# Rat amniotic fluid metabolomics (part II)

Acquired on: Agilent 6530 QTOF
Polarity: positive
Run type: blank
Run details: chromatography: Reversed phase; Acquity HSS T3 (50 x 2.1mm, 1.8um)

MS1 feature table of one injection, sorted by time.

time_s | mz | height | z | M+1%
1394 | 614.773 | 1.1e4 | - | -
1394 | 575.925 | 1.1e4 | - | -
1394 | 283.109 | 1.0e4 | - | -
1394 | 321.122 | 1.0e4 | 1 | 25
1394 | 635.250 | 7.8e3 | 1 | 47
1394 | 494.230 | 6.6e3 | 1 | 35
1394 | 641.210 | 6.4e3 | 1 | 43
1394 | 329.150 | 6.0e3 | - | -
1394 | 369.144 | 5.5e3 | - | -
1394 | 492.214 | 5.2e3 | - | -
1394 | 881.391 | 5.2e3 | - | -
1394 | 284.115 | 4.8e3 | - | -
1394 | 735.296 | 4.3e3 | - | -
1394 | 391.191 | 4.3e3 | - | -
1394 | 677.320 | 3.8e3 | - | -
1394 | 422.295 | 2.5e4 | - | -
1394 | 659.272 | 1.7e4 | 1 | 43
1394 | 209.162 | 1.5e4 | 2 | 31
1394 | 357.315 | 8.9e3 | - | -
1394 | 697.656 | 5.3e3 | - | -
1394 | 351.132 | 5.1e3 | - | -
1394 | 643.438 | 4.6e3 | - | -
1394 | 675.305 | 4.4e3 | - | -
1394 | 554.249 | 3.9e3 | - | -
1394 | 306.097 | 3.7e3 | - | -
1395 | 324.326 | 1.7e4 | 1 | 23
1395 | 346.309 | 1.1e4 | - | -
1395 | 394.263 | 9.8e3 | - | -
1395 | 408.245 | 6.4e3 | - | -
1395 | 433.264 | 5.4e3 | 1 | 45
1395 | 683.643 | 5.0e3 | - | -
1395 | 396.257 | 5.0e3 | 1 | 40
1395 | 440.268 | 4.6e3 | - | -
1395 | 599.926 | 4.5e3 | 3 | 59
1395 | 349.243 | 1.3e4 | 1 | 23
1395 | 817.546 | 4.0e3 | - | -
1396 | 343.235 | 1.6e4 | 2 | 41
1396 | 780.552 | 1.6e4 | 1 | 50
1396 | 669.492 | 1.5e4 | 1 | 42
1396 | 860.540 | 7.1e3 | 1 | 52
